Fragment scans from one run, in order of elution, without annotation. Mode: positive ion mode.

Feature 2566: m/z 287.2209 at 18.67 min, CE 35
['120.937' '7' / '124.000' '15' / '124.881' '34' / '145.141' '6' / '161.015' '7' / '163.052' '5' / '165.083' '6' / '171.139' '8' / '174.972' '23' / '177.042' '16' / '188.895' '11' / '195.234' '5' / '197.158' '16' / '201.803' '14' / '203.054' '100' / '223.247' '12' / '224.929' '27' / '226.986' '20' / '228.056' '5' / '238.105' '5' / '240.890' '22' / '245.304' '9' / '245.973' '14' / '255.999' '7' / '258.857' '20' / '269.198' '48' / '270.196' '8' / '277.775' '10']

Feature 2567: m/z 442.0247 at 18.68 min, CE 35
['145.817' '13' / '217.111' '11' / '223.181' '9' / '244.782' '19' / '258.268' '14' / '268.979' '14' / '291.188' '11' / '308.012' '19' / '313.079' '38' / '321.085' '19' / '326.125' '7' / '332.131' '11' / '352.389' '17' / '353.814' '38' / '367.845' '21' / '378.066' '10' / '379.206' '10' / '385.930' '16' / '398.348' '17' / '401.335' '7' / '423.376' '9' / '424.085' '100' / '426.164' '8']

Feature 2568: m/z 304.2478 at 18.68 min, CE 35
['130.042' '8' / '168.026' '3' / '174.078' '2' / '176.866' '3' / '191.088' '5' / '203.204' '3' / '209.949' '2' / '215.181' '4' / '216.276' '3' / '223.136' '2' / '229.076' '3' / '244.151' '5' / '258.135' '4' / '260.164' '3' / '263.062' '3' / '286.084' '100' / '286.989' '27' / '295.175' '3']

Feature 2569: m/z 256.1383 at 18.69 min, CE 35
['98.880' '3' / '114.009' '5' / '123.976' '100' / '130.090' '8' / '147.901' '3' / '155.027' '9' / '194.895' '2' / '196.129' '8' / '210.083' '18' / '212.133' '19' / '215.097' '3' / '228.173' '6' / '238.076' '24' / '239.109' '21']

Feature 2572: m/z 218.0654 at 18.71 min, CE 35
['101.987' '2' / '126.001' '2' / '145.873' '2' / '158.105' '6' / '162.109' '3' / '172.022' '14' / '174.068' '4' / '176.027' '3' / '176.911' '2' / '183.078' '3' / '190.031' '11' / '197.016' '5' / '200.058' '100' / '201.082' '5' / '202.260' '5' / '203.061' '8']

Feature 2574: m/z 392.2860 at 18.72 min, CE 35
['149.008' '100' / '150.001' '74' / '166.946' '36' / '167.947' '7' / '217.175' '4' / '230.109' '22' / '243.902' '6' / '261.887' '5' / '262.964' '12' / '271.176' '3' / '275.257' '5' / '278.850' '17' / '280.067' '27' / '289.810' '10' / '300.033' '14' / '304.144' '6' / '317.261' '6' / '327.699' '6' / '329.767' '5' / '331.883' '8' / '333.115' '11' / '344.206' '5' / '346.043' '15' / '346.979' '4' / '348.099' '12' / '351.073' '6' / '362.090' '3' / '374.099' '21']

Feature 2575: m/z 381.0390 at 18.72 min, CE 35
['129.994' '42' / '182.143' '7' / '200.911' '79' / '205.056' '12' / '218.051' '3' / '219.024' '100' / '247.227' '5' / '251.102' '36' / '251.821' '2' / '261.122' '3' / '269.297' '2' / '274.828' '11' / '277.298' '6' / '282.841' '4' / '290.883' '13' / '292.076' '9' / '303.187' '6' / '319.141' '67' / '320.965' '8' / '323.202' '9' / '325.124' '2' / '335.948' '4' / '336.851' '11' / '344.996' '36' / '350.999' '20' / '352.993' '6' / '362.933' '85' / '364.962' '4']

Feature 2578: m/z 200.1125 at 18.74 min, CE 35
['93.898' '2' / '100.007' '3' / '106.980' '3' / '107.975' '3' / '110.073' '4' / '111.989' '4' / '113.979' '3' / '122.020' '13' / '125.080' '3' / '126.029' '4' / '129.962' '4' / '134.127' '3' / '136.084' '4' / '142.055' '2' / '143.851' '2' / '146.177' '5' / '151.979' '9' / '154.029' '12' / '156.072' '3' / '158.177' '4' / '159.040' '4' / '164.118' '19' / '170.064' '11' / '172.017' '10' / '182.010' '100' / '182.945' '50' / '190.985' '10']

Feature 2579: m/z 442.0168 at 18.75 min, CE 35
['255.113' '15' / '280.181' '21' / '281.166' '10' / '313.006' '29' / '325.311' '32' / '335.086' '12' / '350.147' '16' / '364.341' '12' / '367.702' '18' / '376.898' '31' / '382.230' '19' / '400.986' '11' / '407.336' '16' / '411.120' '16' / '418.949' '12' / '423.202' '8' / '424.188' '100']

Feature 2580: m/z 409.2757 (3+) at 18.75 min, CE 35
['123.055' '7' / '144.209' '5' / '160.114' '6' / '204.076' '12' / '227.144' '7' / '229.203' '7' / '232.067' '11' / '246.766' '18' / '280.109' '22' / '293.217' '15' / '297.379' '5' / '301.088' '13' / '305.121' '4' / '313.097' '10' / '315.572' '15' / '317.192' '5' / '319.030' '10' / '329.073' '9' / '344.064' '10' / '347.089' '11' / '349.037' '83' / '355.391' '10' / '362.892' '31' / '365.304' '5' / '379.110' '51' / '385.886' '4' / '391.012' '100' / '393.534' '5']

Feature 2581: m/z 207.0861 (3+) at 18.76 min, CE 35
['68.981' '4' / '88.995' '17' / '99.047' '2' / '100.832' '2' / '110.943' '5' / '119.099' '3' / '122.860' '4' / '127.030' '9' / '128.936' '19' / '133.029' '51' / '136.973' '3' / '145.025' '37' / '146.962' '17' / '149.088' '3' / '151.045' '100' / '160.995' '11' / '162.067' '11' / '162.938' '4' / '165.056' '4' / '171.065' '5' / '174.972' '6' / '176.097' '5' / '177.132' '4' / '178.899' '12' / '183.787' '2' / '189.018' '96' / '191.021' '6' / '197.926' '3']

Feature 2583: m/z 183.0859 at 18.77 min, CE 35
['69.014' '4' / '99.002' '3' / '110.925' '3' / '128.930' '11' / '141.899' '13' / '147.057' '61' / '164.990' '100' / '166.058' '3']

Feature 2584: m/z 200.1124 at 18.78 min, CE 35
['80.946' '2' / '95.086' '3' / '96.049' '4' / '100.038' '2' / '102.021' '3' / '107.135' '2' / '111.105' '4' / '113.112' '3' / '121.985' '9' / '126.045' '8' / '128.925' '4' / '134.077' '2' / '136.005' '11' / '137.821' '3' / '139.928' '6' / '140.974' '2' / '152.058' '18' / '154.101' '12' / '156.071' '3' / '157.950' '9' / '158.903' '2' / '164.088' '23' / '172.058' '16' / '181.965' '100' / '182.981' '60']

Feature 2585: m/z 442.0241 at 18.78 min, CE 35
['161.168' '15' / '274.888' '16' / '275.695' '21' / '312.954' '50' / '319.137' '28' / '343.990' '15' / '351.186' '49' / '367.951' '100' / '370.322' '50' / '380.101' '38' / '401.067' '26' / '405.946' '64' / '407.352' '15' / '422.337' '18' / '424.065' '92' / '425.236' '30']

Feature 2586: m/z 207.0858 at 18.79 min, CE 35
['68.935' '4' / '88.948' '20' / '100.874' '2' / '111.005' '4' / '123.044' '3' / '127.018' '7' / '128.838' '15' / '133.023' '43' / '137.011' '4' / '145.044' '28' / '146.943' '20' / '151.003' '100' / '160.883' '10' / '161.984' '7' / '164.919' '3' / '171.095' '3' / '175.141' '4' / '176.007' '4' / '177.019' '6' / '178.924' '8' / '189.070' '83' / '191.140' '5' / '198.077' '3']

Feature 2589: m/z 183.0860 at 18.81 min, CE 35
['99.026' '3' / '110.990' '3' / '128.977' '11' / '141.941' '13' / '146.993' '60' / '164.974' '100' / '165.956' '3']

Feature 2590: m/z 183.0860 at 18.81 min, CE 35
['86.032' '19' / '104.920' '2' / '124.074' '4' / '125.011' '9' / '129.965' '9' / '136.074' '2' / '137.958' '9' / '140.027' '7' / '141.979' '20' / '142.858' '19' / '148.002' '29' / '156.109' '13' / '161.102' '2' / '165.995' '100' / '166.962' '15']

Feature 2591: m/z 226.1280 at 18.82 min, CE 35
['162.921' '10' / '166.921' '2' / '180.096' '20' / '181.095' '6' / '184.916' '3' / '191.063' '26' / '196.108' '3' / '207.971' '71' / '208.932' '100' / '210.148' '3']

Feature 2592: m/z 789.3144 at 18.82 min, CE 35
['586.974' '100' / '597.037' '25' / '724.735' '83' / '770.846' '87']

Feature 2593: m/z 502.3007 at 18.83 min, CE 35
['222.017' '23' / '250.187' '36' / '277.016' '100' / '326.025' '30' / '340.036' '31' / '348.168' '48' / '366.376' '29' / '368.005' '30' / '372.214' '23' / '373.064' '41' / '397.169' '33' / '397.899' '17' / '403.965' '72' / '442.245' '31' / '460.199' '44' / '483.862' '60']

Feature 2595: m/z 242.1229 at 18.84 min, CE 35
['80.008' '5' / '83.961' '24' / '85.090' '5' / '109.104' '2' / '127.965' '12' / '129.069' '11' / '143.976' '4' / '144.991' '4' / '164.043' '8' / '176.948' '20' / '181.945' '4' / '182.912' '35' / '186.094' '4' / '188.198' '9' / '188.848' '6' / '195.941' '53' / '197.122' '29' / '199.158' '2' / '200.200' '8' / '201.035' '4' / '206.157' '6' / '206.963' '4' / '210.047' '2' / '212.228' '2' / '214.029' '11' / '223.973' '100' / '224.962' '21' / '232.761' '3']

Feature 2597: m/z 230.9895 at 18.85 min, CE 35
['69.966' '8' / '110.905' '53' / '114.020' '5' / '126.928' '14' / '131.081' '8' / '140.101' '14' / '141.040' '8' / '141.975' '16' / '143.095' '23' / '144.961' '5' / '146.956' '13' / '153.021' '9' / '156.928' '11' / '158.923' '20' / '161.095' '8' / '166.123' '7' / '168.947' '10' / '171.025' '38' / '173.179' '7' / '185.066' '19' / '189.141' '10' / '189.881' '19' / '195.018' '13' / '201.008' '6' / '203.110' '39' / '212.126' '54' / '213.066' '100' / '214.030' '6']

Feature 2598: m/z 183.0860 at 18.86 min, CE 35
['85.972' '28' / '104.877' '3' / '106.002' '4' / '110.118' '4' / '112.033' '4' / '114.072' '3' / '125.024' '7' / '138.009' '16' / '140.062' '10' / '141.917' '19' / '142.933' '26' / '148.071' '16' / '155.959' '8' / '165.996' '100' / '167.015' '20']

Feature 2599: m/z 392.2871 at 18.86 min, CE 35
['149.017' '100' / '150.049' '38' / '166.927' '25' / '168.142' '10' / '181.791' '3' / '229.861' '9' / '263.003' '11' / '279.940' '30' / '311.938' '2' / '314.051' '5' / '318.192' '7' / '332.173' '14' / '346.166' '5' / '348.188' '2' / '357.183' '7' / '361.807' '5' / '374.189' '15' / '375.345' '3']

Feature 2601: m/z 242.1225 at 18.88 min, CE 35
['83.936' '15' / '85.045' '7' / '123.078' '3' / '128.037' '15' / '144.005' '6' / '164.050' '5' / '168.028' '3' / '177.065' '7' / '182.166' '8' / '183.067' '29' / '189.138' '4' / '192.033' '2' / '194.150' '3' / '196.029' '59' / '197.095' '24' / '198.090' '6' / '200.050' '7' / '201.057' '4' / '206.121' '7' / '206.853' '2' / '212.926' '6' / '214.203' '10' / '224.037' '100' / '224.990' '25']

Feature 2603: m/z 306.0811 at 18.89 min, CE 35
['129.924' '100' / '144.042' '7' / '177.032' '7' / '244.128' '2' / '287.284' '3' / '288.082' '12']

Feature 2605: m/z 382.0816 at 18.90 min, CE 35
['109.041' '5' / '120.095' '4' / '130.054' '27' / '155.938' '4' / '201.131' '5' / '202.011' '9' / '204.219' '6' / '219.216' '18' / '219.985' '19' / '228.920' '4' / '235.923' '28' / '249.863' '9' / '253.071' '100' / '261.170' '10' / '279.122' '4' / '301.739' '10' / '307.098' '12' / '318.814' '4' / '320.036' '12' / '322.341' '4' / '335.967' '4' / '338.200' '5' / '346.323' '14' / '347.722' '7' / '354.329' '4' / '363.782' '81']

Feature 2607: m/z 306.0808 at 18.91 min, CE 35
['129.936' '100' / '144.101' '6' / '177.035' '5' / '231.963' '2' / '242.212' '2' / '244.056' '4' / '247.051' '3' / '270.045' '3' / '288.260' '24' / '289.144' '2']

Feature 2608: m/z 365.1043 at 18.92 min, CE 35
['185.027' '75' / '203.031' '100' / '206.980' '2' / '213.171' '3' / '218.163' '7' / '236.237' '2' / '240.938' '5' / '248.971' '2' / '256.917' '4' / '272.836' '17' / '274.895' '5' / '294.104' '3' / '303.197' '2' / '305.015' '43' / '329.073' '3' / '337.002' '2' / '347.013' '27']

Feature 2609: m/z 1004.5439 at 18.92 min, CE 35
['661.726' '100']

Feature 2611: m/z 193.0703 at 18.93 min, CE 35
['133.083' '5' / '146.882' '9' / '147.994' '16' / '152.002' '4' / '157.868' '4' / '161.047' '3' / '161.893' '3' / '163.099' '9' / '164.146' '3' / '165.109' '10' / '166.085' '13' / '175.976' '28' / '177.059' '100' / '178.960' '8']

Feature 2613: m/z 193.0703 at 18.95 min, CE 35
['116.898' '2' / '128.932' '9' / '146.868' '100' / '148.082' '2' / '150.997' '3' / '156.849' '42' / '163.027' '9' / '165.064' '12' / '174.943' '29' / '176.008' '5']

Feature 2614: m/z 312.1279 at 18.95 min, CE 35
['130.026' '16' / '147.009' '6' / '164.995' '11' / '183.038' '100' / '270.888' '93' / '294.133' '20' / '295.014' '6']

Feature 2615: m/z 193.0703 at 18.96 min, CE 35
['116.035' '4' / '132.969' '8' / '138.012' '2' / '147.068' '6' / '147.951' '18' / '148.933' '4' / '151.911' '9' / '157.982' '6' / '160.958' '3' / '163.055' '10' / '164.010' '5' / '165.069' '11' / '166.035' '10' / '176.192' '39' / '176.958' '100' / '179.029' '16']

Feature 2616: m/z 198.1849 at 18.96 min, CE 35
['66.959' '25' / '68.949' '65' / '70.931' '16' / '71.978' '18' / '78.984' '20' / '80.982' '55' / '83.027' '98' / '86.099' '18' / '93.016' '47' / '94.882' '50' / '96.930' '95' / '99.868' '47' / '107.000' '69' / '110.960' '43' / '114.048' '36' / '121.077' '62' / '124.083' '15' / '124.999' '30' / '128.109' '33' / '135.060' '13' / '138.165' '10' / '139.052' '10' / '151.968' '15' / '156.111' '20' / '163.072' '28' / '169.987' '11' / '179.994' '100' / '181.080' '21']

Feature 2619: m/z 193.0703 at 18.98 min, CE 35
['86.976' '5' / '94.952' '3' / '104.929' '2' / '116.956' '3' / '118.950' '4' / '128.902' '23' / '132.883' '3' / '134.932' '2' / '137.107' '4' / '138.994' '4' / '147.940' '2' / '151.156' '5' / '156.985' '100' / '161.107' '3' / '163.000' '11' / '164.135' '8' / '164.941' '29' / '174.975' '66' / '176.002' '7']

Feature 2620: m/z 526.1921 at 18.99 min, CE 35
['182.074' '48' / '183.058' '21' / '183.975' '27' / '273.884' '7' / '303.879' '6' / '336.668' '23' / '345.970' '16' / '349.336' '13' / '350.158' '35' / '364.129' '14' / '373.147' '25' / '396.961' '100' / '410.323' '12' / '428.277' '12' / '436.761' '7' / '463.537' '8' / '465.825' '5' / '481.767' '7' / '508.339' '25']

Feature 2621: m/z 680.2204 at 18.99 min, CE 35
['244.739' '15' / '254.949' '17' / '298.876' '30' / '305.349' '20' / '307.019' '20' / '340.904' '8' / '364.068' '30' / '365.122' '100' / '453.121' '8' / '454.193' '43' / '471.524' '9' / '495.324' '10' / '511.961' '16' / '529.431' '31' / '543.988' '11' / '644.308' '8' / '645.437' '17' / '660.559' '9' / '662.249' '88' / '663.083' '18']

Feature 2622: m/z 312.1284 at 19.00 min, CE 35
['130.009' '22' / '146.949' '10' / '164.947' '7' / '182.974' '100' / '213.237' '2' / '234.057' '3' / '267.064' '4' / '270.848' '42' / '294.025' '16' / '294.932' '8']

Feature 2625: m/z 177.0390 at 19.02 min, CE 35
['94.902' '5' / '129.010' '7' / '140.917' '100' / '158.948' '4']

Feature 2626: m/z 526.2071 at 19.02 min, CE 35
['182.015' '69' / '183.018' '8' / '244.168' '7' / '303.703' '10' / '318.143' '6' / '348.956' '6' / '350.127' '24' / '359.949' '6' / '363.737' '13' / '365.308' '6' / '379.022' '18' / '381.966' '7' / '397.015' '100' / '410.037' '5' / '428.244' '8' / '453.984' '8' / '458.172' '7' / '481.059' '8' / '489.562' '10']

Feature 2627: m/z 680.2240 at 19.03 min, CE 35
['280.818' '32' / '299.080' '8' / '307.009' '20' / '323.138' '13' / '340.831' '12' / '346.968' '18' / '364.798' '100' / '454.952' '18' / '473.150' '12' / '498.022' '11' / '499.932' '11' / '503.030' '38' / '661.112' '8' / '661.956' '70' / '662.788' '84']

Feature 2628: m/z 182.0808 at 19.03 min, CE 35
['135.975' '25' / '164.969' '100']

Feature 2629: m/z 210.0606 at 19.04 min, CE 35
['174.895' '4' / '192.856' '100']

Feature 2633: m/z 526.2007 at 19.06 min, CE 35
['184.140' '8' / '243.880' '12' / '284.696' '13' / '300.159' '6' / '319.922' '5' / '328.398' '5' / '335.835' '7' / '336.805' '23' / '346.244' '10' / '346.898' '7' / '349.911' '8' / '363.994' '27' / '395.712' '10' / '397.070' '100' / '408.140' '5' / '409.462' '6' / '428.224' '6' / '496.216' '25' / '508.208' '5']

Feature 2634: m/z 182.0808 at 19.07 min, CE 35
['136.064' '23' / '164.931' '100']

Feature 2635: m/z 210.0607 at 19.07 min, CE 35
['174.819' '4' / '192.921' '100']

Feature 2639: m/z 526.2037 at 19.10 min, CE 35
['166.893' '8' / '182.154' '78' / '183.033' '31' / '184.157' '15' / '244.068' '40' / '299.679' '19' / '302.123' '26' / '303.899' '32' / '306.021' '9' / '334.017' '28' / '337.052' '11' / '345.673' '10' / '350.228' '25' / '354.162' '28' / '364.264' '14' / '365.328' '11' / '390.252' '13' / '397.149' '100' / '425.228' '16' / '434.003' '18' / '438.884' '26' / '445.875' '6' / '449.950' '10' / '465.861' '10' / '467.251' '23' / '488.063' '10' / '510.099' '9']

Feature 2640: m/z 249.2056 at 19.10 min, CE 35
['101.004' '7' / '114.916' '27' / '116.967' '12' / '123.081' '3' / '161.053' '2' / '172.936' '100' / '174.927' '9' / '189.114' '4' / '193.091' '3' / '203.043' '3' / '204.174' '3' / '212.936' '3' / '221.075' '3' / '231.053' '30' / '232.123' '4']

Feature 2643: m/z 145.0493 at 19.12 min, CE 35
['98.917' '27' / '126.863' '100']

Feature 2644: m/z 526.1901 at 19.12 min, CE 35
['167.206' '26' / '182.027' '100' / '182.961' '18' / '200.009' '7' / '303.881' '7' / '306.905' '28' / '334.764' '36' / '336.732' '15' / '344.971' '8' / '350.350' '10' / '363.881' '7' / '392.170' '17' / '396.357' '12' / '397.160' '38' / '404.798' '15' / '428.275' '11' / '438.221' '6' / '448.112' '18' / '499.156' '11' / '507.526' '17']

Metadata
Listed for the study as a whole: Petroselinum crispum, blank sample
MS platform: LTQ-FT (Thermo Fisher Scientific)
Run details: tissue: shoot; cultivar: Paramount; organism: Petroselinum crispum
Project: LC-MS analysis of parsley
